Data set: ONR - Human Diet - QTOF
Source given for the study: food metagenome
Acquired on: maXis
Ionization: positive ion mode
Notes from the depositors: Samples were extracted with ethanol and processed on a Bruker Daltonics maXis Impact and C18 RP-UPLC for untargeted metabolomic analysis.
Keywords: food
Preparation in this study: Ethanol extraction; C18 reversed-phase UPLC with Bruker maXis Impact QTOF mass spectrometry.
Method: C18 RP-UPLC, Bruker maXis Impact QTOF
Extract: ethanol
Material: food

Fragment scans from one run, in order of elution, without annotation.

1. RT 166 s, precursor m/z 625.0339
|m/z|RA|
|:-:|:-:|
|393.9702|25|
|415.9710|17|
|455.9884|20|
|475.9938|24|
|477.9888|38|
|540.0060|122|
|541.0076|17|
|558.0176|37|
|622.0287|1000|
|623.0318|182|

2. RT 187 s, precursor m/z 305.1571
|m/z|RA|
|:-:|:-:|
|195.0921|687|
|196.0936|77|
|206.0848|38|
|207.0899|128|
|225.0985|47|
|285.1235|216|
|286.1235|31|
|305.1573|1000|

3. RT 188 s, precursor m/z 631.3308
|m/z|RA|
|:-:|:-:|
|171.0751|114|
|215.1398|1000|
|216.1431|166|
|229.1184|191|
|298.1394|112|
|354.1678|76|
|399.1892|109|
|417.1962|83|
|595.3054|67|
|622.0261|66|

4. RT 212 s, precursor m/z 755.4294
|m/z|RA|
|:-:|:-:|
|169.1336|298|
|171.1118|229|
|197.1287|516|
|242.1500|490|
|247.1312|205|
|296.1979|233|
|443.2497|1000|
|444.2549|358|
|509.3082|229|
|755.4255|346|

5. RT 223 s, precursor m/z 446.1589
|m/z|RA|
|:-:|:-:|
|257.0967|223|
|273.1295|122|
|280.1003|133|
|299.0543|318|
|329.0659|1000|
|339.0847|148|
|353.0663|197|
|395.0781|120|
|413.0868|329|
|431.0958|196|

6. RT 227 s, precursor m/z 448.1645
|m/z|RA|
|:-:|:-:|
|119.0853|162|
|151.0572|1000|
|165.0917|188|
|166.1236|193|
|167.1065|182|
|181.0684|112|
|183.0847|157|
|184.1333|187|
|197.0640|180|
|288.1268|470|

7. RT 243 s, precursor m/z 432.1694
|m/z|RA|
|:-:|:-:|
|99.0448|73|
|115.0385|102|
|123.1153|167|
|124.1200|52|
|159.0648|333|
|216.1235|1000|
|217.1250|77|
|218.1323|45|
|242.1393|83|
|430.2463|74|

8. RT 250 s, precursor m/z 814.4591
|m/z|RA|
|:-:|:-:|
|255.2120|88|
|545.3492|139|
|574.3729|187|
|575.3746|157|
|592.3851|214|
|593.3821|78|
|754.4402|890|
|755.4400|408|
|756.4373|94|
|814.4587|1000|

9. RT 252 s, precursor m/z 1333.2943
|m/z|RA|
|:-:|:-:|
|287.0565|904|
|288.0585|176|
|289.0604|28|
|457.1101|21|
|535.1089|124|
|536.1130|25|
|581.1422|31|
|667.1520|1000|
|668.1541|324|
|669.1556|88|

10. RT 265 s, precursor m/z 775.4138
|m/z|RA|
|:-:|:-:|
|205.1245|55|
|220.0603|59|
|285.2236|62|
|355.1743|271|
|356.1714|61|
|397.1853|113|
|441.1722|1000|
|442.1776|286|
|443.1801|141|
|501.6020|52|

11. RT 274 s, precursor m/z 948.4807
|m/z|RA|
|:-:|:-:|
|84.0816|70|
|144.1029|66|
|306.1560|106|
|450.1987|144|
|466.1923|60|
|468.2081|649|
|469.2140|176|
|786.4189|54|
|787.4283|59|
|948.4790|1000|

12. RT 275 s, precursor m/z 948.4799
|m/z|RA|
|:-:|:-:|
|84.0812|166|
|144.1031|134|
|288.1419|61|
|306.1605|106|
|329.1577|207|
|450.2017|271|
|466.1971|125|
|468.2095|660|
|469.2036|215|
|948.4785|1000|

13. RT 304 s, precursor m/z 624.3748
|m/z|RA|
|:-:|:-:|
|393.9719|26|
|413.9763|15|
|415.9719|14|
|455.9887|21|
|475.9935|26|
|477.9897|40|
|540.0060|114|
|541.0096|14|
|558.0163|36|
|622.0285|1000|

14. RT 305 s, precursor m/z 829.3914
|m/z|RA|
|:-:|:-:|
|146.0603|71|
|250.1554|1000|
|251.1583|156|
|293.1296|65|
|310.1924|94|
|338.1868|121|
|356.1974|142|
|474.2029|69|
|723.3515|64|
|829.3925|349|

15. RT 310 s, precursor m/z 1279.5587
|m/z|RA|
|:-:|:-:|
|179.0338|137|
|195.0294|786|
|321.0611|311|
|339.0717|1000|
|340.0759|226|
|357.0800|375|
|467.1184|153|
|483.1118|144|
|485.1285|158|
|501.1246|280|

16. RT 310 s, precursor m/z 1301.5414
|m/z|RA|
|:-:|:-:|
|339.0725|67|
|363.0859|104|
|557.1100|301|
|558.1176|91|
|559.1263|684|
|560.1300|134|
|561.1212|69|
|1107.5240|72|
|1155.4819|63|
|1301.5417|1000|

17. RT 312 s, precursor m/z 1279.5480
|m/z|RA|
|:-:|:-:|
|106.0288|175|
|234.0763|787|
|235.0793|122|
|252.0865|1000|
|271.2416|232|
|414.1387|896|
|415.1459|154|
|848.4412|367|
|849.4490|228|
|1279.5436|143|

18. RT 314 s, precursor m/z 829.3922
|m/z|RA|
|:-:|:-:|
|146.0602|70|
|250.1557|1000|
|251.1584|160|
|293.1307|61|
|310.1909|92|
|312.2067|85|
|338.1873|144|
|356.1974|108|
|723.3502|94|
|829.3923|492|

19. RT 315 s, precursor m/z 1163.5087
|m/z|RA|
|:-:|:-:|
|419.0799|76|
|421.0960|184|
|765.3998|157|
|766.4100|47|
|767.4191|147|
|768.4229|72|
|783.4130|41|
|1017.4464|63|
|1119.5219|55|
|1163.5077|1000|

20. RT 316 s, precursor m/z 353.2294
|m/z|RA|
|:-:|:-:|
|288.4831|47|
|351.2140|163|
|353.2303|1000|

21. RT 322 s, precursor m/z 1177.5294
|m/z|RA|
|:-:|:-:|
|433.0978|76|
|435.1139|246|
|765.4025|220|
|766.4022|73|
|767.4259|148|
|783.4212|91|
|1031.4613|113|
|1032.4651|61|
|1133.5471|109|
|1177.5345|1000|

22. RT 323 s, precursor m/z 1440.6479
|m/z|RA|
|:-:|:-:|
|228.1063|169|
|270.1169|204|
|329.1432|90|
|398.1646|231|
|414.1607|204|
|416.1750|1000|
|417.1792|211|
|562.2336|245|
|866.4656|82|
|1012.5258|121|

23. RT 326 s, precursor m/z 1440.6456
|m/z|RA|
|:-:|:-:|
|228.1055|156|
|270.1161|169|
|380.1531|85|
|398.1643|275|
|399.1662|58|
|416.1745|1000|
|417.1767|196|
|418.1765|53|
|562.2319|146|
|1012.5291|82|

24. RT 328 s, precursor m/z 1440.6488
|m/z|RA|
|:-:|:-:|
|228.1063|162|
|270.1166|180|
|380.1534|78|
|398.1640|313|
|399.1679|80|
|416.1754|1000|
|417.1783|222|
|418.1760|80|
|562.2333|142|
|1012.5309|83|

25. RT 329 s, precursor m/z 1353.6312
|m/z|RA|
|:-:|:-:|
|111.0431|208|
|165.0914|472|
|270.1148|77|
|293.1396|926|
|294.1414|126|
|311.1491|79|
|329.1600|1000|
|330.1617|169|
|416.1733|317|
|562.2392|66|

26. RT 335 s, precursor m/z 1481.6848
|m/z|RA|
|:-:|:-:|
|111.0448|60|
|121.1016|55|
|149.0967|228|
|259.1332|39|
|277.1442|1000|
|278.1483|188|
|295.1548|485|
|296.1573|59|
|457.2084|240|
|603.2704|103|

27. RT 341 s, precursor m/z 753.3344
|m/z|RA|
|:-:|:-:|
|389.1079|136|
|405.1045|578|
|407.1186|785|
|408.1243|174|
|433.0999|132|
|449.0931|310|
|451.1092|1000|
|452.1101|189|
|709.3455|211|
|753.3361|653|

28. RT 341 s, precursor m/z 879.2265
|m/z|RA|
|:-:|:-:|
|121.1020|20|
|147.1168|13|
|245.0614|28|
|373.0688|14|
|389.1100|67|
|407.1200|132|
|408.1228|19|
|451.1074|1000|
|452.1119|173|
|453.1107|55|

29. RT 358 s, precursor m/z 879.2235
|m/z|RA|
|:-:|:-:|
|389.1134|37|
|407.1160|200|
|408.1206|32|
|451.1077|1000|
|452.1043|158|
|453.1048|23|

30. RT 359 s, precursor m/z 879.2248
|m/z|RA|
|:-:|:-:|
|279.0435|153|
|335.0650|97|
|389.0518|75|
|407.0486|99|
|407.1136|216|
|408.1287|75|
|413.2753|72|
|451.1060|1000|
|452.1118|194|
|467.0661|233|

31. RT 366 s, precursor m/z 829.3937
|m/z|RA|
|:-:|:-:|
|118.0666|135|
|146.0608|913|
|291.1136|1000|
|292.1155|133|
|293.1277|280|
|309.1281|159|
|355.1282|234|
|474.2047|239|
|619.2565|370|
|620.2569|198|

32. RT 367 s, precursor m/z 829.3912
|m/z|RA|
|:-:|:-:|
|146.0599|1000|
|270.1128|130|
|291.1131|671|
|293.1292|260|
|309.1243|249|
|355.1288|274|
|474.2015|142|
|500.1827|122|
|619.2562|301|
|620.2582|148|

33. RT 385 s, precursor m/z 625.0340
|m/z|RA|
|:-:|:-:|
|393.9708|27|
|415.9738|15|
|455.9879|19|
|475.9935|23|
|477.9896|43|
|540.0059|109|
|541.0086|14|
|558.0150|34|
|622.0287|1000|
|623.0322|178|

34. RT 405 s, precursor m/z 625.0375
|m/z|RA|
|:-:|:-:|
|393.9705|27|
|413.9758|15|
|455.9889|21|
|475.9949|28|
|477.9902|44|
|540.0069|109|
|541.0081|15|
|558.0172|35|
|622.0289|1000|
|623.0320|175|

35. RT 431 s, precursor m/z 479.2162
|m/z|RA|
|:-:|:-:|
|124.9373|334|
|196.9796|56|
|216.9845|66|
|461.2025|1000|
|462.2114|246|
|463.2112|57|
|479.2151|425|

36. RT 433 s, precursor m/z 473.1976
|m/z|RA|
|:-:|:-:|
|136.9308|301|
|154.9418|245|
|172.9522|141|
|192.9568|140|
|210.9685|141|
|319.1976|235|
|337.2033|348|
|455.1886|484|
|456.1907|138|
|473.1984|1000|

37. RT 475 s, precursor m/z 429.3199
|m/z|RA|
|:-:|:-:|
|95.0852|41|
|311.2948|118|
|429.3183|1000|

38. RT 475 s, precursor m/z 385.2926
|m/z|RA|
|:-:|:-:|
|103.0189|28|
|297.2738|29|
|324.3260|105|
|383.3332|27|
|385.2943|1000|

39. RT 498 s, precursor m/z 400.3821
|m/z|RA|
|:-:|:-:|
|115.9627|45|
|133.9709|30|
|283.2650|42|
|311.2958|1000|
|312.3000|115|
|313.2995|55|
|400.3789|47|

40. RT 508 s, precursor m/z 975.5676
|m/z|RA|
|:-:|:-:|
|353.2661|76|
|644.0225|99|
|681.3438|45|
|697.3448|47|
|975.5687|1000|

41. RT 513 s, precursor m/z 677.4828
|m/z|RA|
|:-:|:-:|
|184.0731|46|
|193.0885|43|
|200.9522|45|
|495.4011|46|
|677.4805|1000|

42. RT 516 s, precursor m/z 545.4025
|m/z|RA|
|:-:|:-:|
|543.2810|23|
|545.4042|1000|

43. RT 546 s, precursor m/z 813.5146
|m/z|RA|
|:-:|:-:|
|184.0739|468|
|335.2535|31|
|519.2951|40|
|535.2963|111|
|536.2932|42|
|813.5134|1000|

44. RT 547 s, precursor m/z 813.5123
|m/z|RA|
|:-:|:-:|
|137.0570|51|
|184.0742|675|
|335.2589|51|
|519.2949|82|
|520.2970|56|
|535.2887|107|
|536.2859|70|
|813.5092|1000|

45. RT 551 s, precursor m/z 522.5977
|m/z|RA|
|:-:|:-:|
|522.5991|1000|

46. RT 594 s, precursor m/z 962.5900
|m/z|RA|
|:-:|:-:|
|681.3436|98|
|682.3626|29|
|683.3613|94|
|684.3633|44|
|736.5278|175|
|737.5382|69|
|738.5569|23|
|799.5244|40|
|959.5613|24|
|962.5888|1000|

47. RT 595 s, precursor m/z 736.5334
|m/z|RA|
|:-:|:-:|
|99.0837|8|
|184.0714|9|
|284.8146|10|
|461.2030|17|
|482.3078|14|
|483.3635|10|
|554.5194|8|
|733.5427|10|
|734.4520|10|
|736.5347|1000|

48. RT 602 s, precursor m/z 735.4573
|m/z|RA|
|:-:|:-:|
|120.9664|155|
|155.0148|142|
|184.0717|214|
|597.4861|688|
|598.4904|501|
|619.4716|1000|
|620.4733|427|
|637.4709|275|
|717.4432|381|
|718.4454|287|

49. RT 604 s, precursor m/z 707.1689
|m/z|RA|
|:-:|:-:|
|223.0617|39|
|225.0573|42|
|299.0597|45|
|355.0678|62|
|356.0706|40|
|357.0705|99|
|361.0268|43|
|371.1003|34|
|431.0918|34|
|707.1695|1000|

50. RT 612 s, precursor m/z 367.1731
|m/z|RA|
|:-:|:-:|
|123.0425|549|
|179.1019|290|
|184.8891|488|
|284.2949|1000|
|285.2987|357|
|309.1765|235|
|367.1738|299|

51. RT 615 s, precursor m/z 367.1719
|m/z|RA|
|:-:|:-:|
|121.0643|689|
|141.0987|563|
|223.0942|503|
|237.1087|1000|
|365.1847|887|
|367.1743|543|

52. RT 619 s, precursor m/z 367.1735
|m/z|RA|
|:-:|:-:|
|181.0823|673|
|209.0792|742|
|237.1078|1000|
|284.2962|578|
|310.3076|517|

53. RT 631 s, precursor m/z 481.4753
|m/z|RA|
|:-:|:-:|
|225.2330|108|
|226.2182|802|
|227.2190|111|
|243.2436|72|
|281.2979|96|
|282.2803|1000|
|283.2827|330|
|295.1540|69|
|299.3073|129|
|310.3177|54|

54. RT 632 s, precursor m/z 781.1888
|m/z|RA|
|:-:|:-:|
|184.0728|68|
|223.0629|65|
|285.0093|49|
|299.0616|69|
|355.0698|141|
|356.0709|104|
|357.0695|133|
|360.0294|50|
|361.0275|54|
|781.1871|1000|

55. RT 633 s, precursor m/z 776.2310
|m/z|RA|
|:-:|:-:|
|223.0657|241|
|281.0503|168|
|285.0071|148|
|299.0622|412|
|355.0696|1000|
|356.0714|234|
|357.0679|189|
|359.0290|292|
|371.1022|219|
|429.0906|223|

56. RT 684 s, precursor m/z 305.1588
|m/z|RA|
|:-:|:-:|
|80.9464|49|
|249.1070|85|
|303.1424|111|
|305.1575|1000|

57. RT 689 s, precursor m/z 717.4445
|m/z|RA|
|:-:|:-:|
|124.9347|48|
|237.1084|86|
|437.2027|129|
|461.2060|306|
|462.2085|176|
|599.4969|43|
|621.4913|103|
|715.2644|45|
|715.4183|104|
|717.4420|1000|

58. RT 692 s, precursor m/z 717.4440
|m/z|RA|
|:-:|:-:|
|124.9377|78|
|142.9447|62|
|197.0776|93|
|237.1125|69|
|437.2038|179|
|461.2049|478|
|462.2107|61|
|621.4770|123|
|715.4244|190|
|717.4452|1000|

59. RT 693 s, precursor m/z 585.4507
|m/z|RA|
|:-:|:-:|
|181.0873|31|
|197.0771|36|
|209.0785|30|
|223.0943|47|
|233.1165|30|
|237.1115|35|
|529.3873|77|
|583.3387|37|
|583.3967|35|
|585.4485|1000|

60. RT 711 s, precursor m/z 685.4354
|m/z|RA|
|:-:|:-:|
|685.4355|1000|

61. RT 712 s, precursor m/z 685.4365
|m/z|RA|
|:-:|:-:|
|685.4362|1000|

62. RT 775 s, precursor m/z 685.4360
|m/z|RA|
|:-:|:-:|
|181.0818|72|
|197.0766|63|
|209.0749|44|
|235.1299|41|
|329.1511|76|
|341.1563|42|
|683.2768|55|
|683.4362|106|
|683.5516|44|
|685.4348|1000|

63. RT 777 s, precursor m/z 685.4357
|m/z|RA|
|:-:|:-:|
|123.0419|97|
|181.0839|69|
|197.0792|80|
|217.1059|56|
|237.1087|68|
|295.1486|65|
|311.1432|61|
|683.3658|108|
|683.4276|108|
|685.4373|1000|

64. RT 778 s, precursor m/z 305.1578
|m/z|RA|
|:-:|:-:|
|91.0542|60|
|95.0858|51|
|167.9944|118|
|251.0878|42|
|303.1395|146|
|305.1592|1000|

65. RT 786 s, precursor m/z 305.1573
|m/z|RA|
|:-:|:-:|
|91.0544|33|
|167.9958|31|
|212.2367|46|
|303.1412|148|
|305.1572|1000|

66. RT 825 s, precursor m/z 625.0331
|m/z|RA|
|:-:|:-:|
|393.9709|24|
|413.9778|15|
|415.9722|13|
|455.9872|19|
|475.9937|24|
|477.9890|45|
|540.0062|115|
|558.0163|38|
|622.0286|1000|
|623.0321|182|

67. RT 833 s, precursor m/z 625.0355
|m/z|RA|
|:-:|:-:|
|393.9716|23|
|415.9719|14|
|455.9875|21|
|475.9950|23|
|477.9904|39|
|540.0067|113|
|541.0095|16|
|558.0165|34|
|622.0288|1000|
|623.0319|184|

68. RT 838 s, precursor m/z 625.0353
|m/z|RA|
|:-:|:-:|
|393.9702|24|
|413.9775|15|
|455.9881|20|
|475.9941|22|
|477.9892|42|
|540.0061|110|
|541.0099|14|
|558.0168|32|
|622.0284|1000|
|623.0314|177|

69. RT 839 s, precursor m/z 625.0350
|m/z|RA|
|:-:|:-:|
|393.9717|22|
|415.9730|16|
|455.9881|20|
|475.9947|21|
|477.9900|44|
|540.0055|112|
|541.0090|16|
|558.0169|36|
|622.0288|1000|
|623.0316|172|
